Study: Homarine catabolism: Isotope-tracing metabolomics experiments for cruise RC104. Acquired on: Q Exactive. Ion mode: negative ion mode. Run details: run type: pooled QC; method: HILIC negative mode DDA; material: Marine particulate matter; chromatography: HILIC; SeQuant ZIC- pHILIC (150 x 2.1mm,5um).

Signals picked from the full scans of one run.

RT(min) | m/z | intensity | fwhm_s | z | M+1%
10.97 | 157.010 | 3.5e4 | 17 | - | -
10.97 | 138.018 | 1.5e4 | 9 | - | -
10.99 | 246.046 | 5.0e4 | 34 | - | -
10.99 | 118.050 | 2.4e4 | 30 | - | -
10.99 | 204.825 | 2.1e4 | 17 | - | -
10.99 | 151.950 | 2.0e4 | 7 | - | -
10.99 | 61.978 | 1.9e4 | 60 | - | -
10.99 | 95.984 | 1.7e4 | 74 | - | -
10.99 | 201.000 | 1.5e4 | 13 | - | -
10.99 | 314.905 | 1.4e4 | 8 | - | -
11.01 | 84.008 | 7.1e4 | 59 | - | -
11.01 | 240.789 | 2.6e4 | 21 | - | -
11.01 | 166.074 | 2.2e4 | 29 | - | -
11.03 | 136.862 | 7.1e4 | 20 | - | -
11.03 | 167.078 | 6.5e4 | 11 | - | -
11.03 | 207.846 | 3.0e4 | 32 | - | -
11.03 | 161.902 | 2.7e4 | 51 | - | -
11.03 | 61.020 | 1.9e4 | 21 | - | -
11.05 | 99.969 | 7.9e4 | 74 | - | -
11.05 | 286.106 | 5.2e4 | 15 | - | -
11.05 | 160.905 | 2.8e4 | 44 | - | -
11.05 | 132.952 | 1.7e4 | 31 | - | -
11.05 | 123.691 | 1.4e4 | 20 | - | -
11.07 | 93.959 | 8.4e4 | 53 | - | -
11.07 | 228.952 | 2.1e4 | 22 | - | -
11.07 | 76.958 | 2.0e4 | 26 | - | -
11.07 | 190.844 | 2.0e4 | 29 | - | -
11.07 | 97.973 | 1.6e4 | 35 | - | -
11.07 | 240.882 | 1.5e4 | 10 | - | -
11.10 | 236.113 | 3.7e4 | 11 | - | -
11.10 | 188.847 | 3.1e4 | 20 | - | -
11.10 | 288.103 | 2.3e4 | 13 | - | -
11.10 | 186.850 | 2.0e4 | 32 | - | -
11.10 | 230.949 | 1.7e4 | 17 | - | -
11.10 | 61.003 | 1.7e4 | 22 | - | -
11.10 | 222.823 | 1.6e4 | 22 | - | -
11.10 | 123.667 | 1.6e4 | 32 | - | -
11.10 | 192.873 | 1.3e4 | 21 | - | -
11.12 | 61.115 | 8.4e4 | 21 | - | -
11.12 | 208.842 | 5.5e4 | 23 | - | -
11.12 | 96.953 | 4.0e4 | 19 | - | -
11.12 | 95.956 | 3.6e4 | 46 | - | -
11.12 | 169.916 | 3.2e4 | 18 | - | -
11.12 | 97.215 | 2.3e4 | 23 | - | -
11.12 | 312.130 | 1.8e4 | 6 | - | -
11.12 | 199.004 | 1.7e4 | 13 | - | -
11.12 | 217.930 | 1.6e4 | 21 | - | -
11.12 | 284.767 | 1.4e4 | 13 | - | -
11.12 | 123.645 | 1.3e4 | 14 | - | -
11.14 | 214.858 | 7.1e4 | 26 | - | -
11.14 | 212.861 | 6.3e4 | 27 | - | -
11.14 | 100.970 | 6.0e4 | 58 | - | -
11.14 | 190.876 | 5.5e4 | 31 | - | -
11.14 | 187.883 | 3.3e4 | 24 | - | -
11.14 | 130.896 | 2.8e4 | 13 | - | -
11.14 | 242.786 | 2.3e4 | 29 | - | -
11.14 | 168.884 | 2.0e4 | 11 | - | -
11.14 | 282.770 | 1.8e4 | 23 | - | -
11.14 | 173.045 | 1.5e4 | 11 | - | -
11.16 | 186.882 | 9.2e4 | 32 | - | -
11.16 | 98.023 | 3.8e4 | 14 | - | -
11.16 | 172.910 | 2.9e4 | 17 | - | -
11.16 | 230.803 | 1.6e4 | 11 | - | -
11.16 | 100.003 | 1.6e4 | 10 | - | -
11.16 | 218.853 | 1.3e4 | 11 | - | -
11.18 | 170.913 | 8.8e4 | 39 | - | -
11.18 | 130.040 | 6.9e4 | 11 | - | -
11.18 | 107.043 | 6.6e4 | 6 | - | -
11.18 | 204.848 | 6.6e4 | 23 | - | -
11.18 | 110.035 | 6.0e4 | 5 | - | -
11.18 | 131.035 | 5.8e4 | 6 | - | -
11.18 | 68.013 | 5.1e4 | 10 | - | -
11.18 | 95.024 | 5.0e4 | 6 | - | -
11.18 | 171.067 | 4.1e4 | 11 | - | -
11.18 | 74.961 | 3.8e4 | 19 | - | -
11.18 | 159.067 | 3.7e4 | 9 | - | -
11.18 | 172.027 | 2.9e4 | 7 | - | -
11.18 | 210.839 | 2.8e4 | 19 | - | -
11.18 | 65.997 | 2.5e4 | 13 | - | -
11.18 | 144.056 | 2.3e4 | 11 | - | -
11.18 | 90.008 | 2.3e4 | 44 | - | -
11.18 | 202.073 | 2.3e4 | 13 | - | -
11.18 | 173.082 | 2.2e4 | 11 | - | -
11.18 | 72.992 | 2.1e4 | 15 | - | -
11.18 | 172.062 | 1.6e4 | 21 | - | -
11.18 | 250.835 | 1.5e4 | 6 | - | -
11.18 | 118.004 | 1.5e4 | 17 | - | -
11.20 | 225.812 | 5.1e4 | 15 | - | -
11.20 | 216.856 | 3.6e4 | 29 | - | -
11.20 | 189.880 | 3.1e4 | 27 | - | -
11.20 | 96.953 | 3.1e4 | 9 | - | -
11.20 | 170.881 | 2.4e4 | 38 | - | -
11.22 | 228.806 | 6.0e4 | 15 | - | -
11.22 | 135.883 | 3.5e4 | 25 | - | -
11.22 | 227.809 | 3.0e4 | 16 | - | -
11.22 | 96.986 | 2.7e4 | 23 | - | -
11.22 | 205.849 | 2.4e4 | 20 | - | -
11.22 | 215.859 | 2.4e4 | 28 | - | -
11.22 | 168.831 | 1.9e4 | 22 | - | -
11.22 | 209.843 | 1.9e4 | 16 | - | -
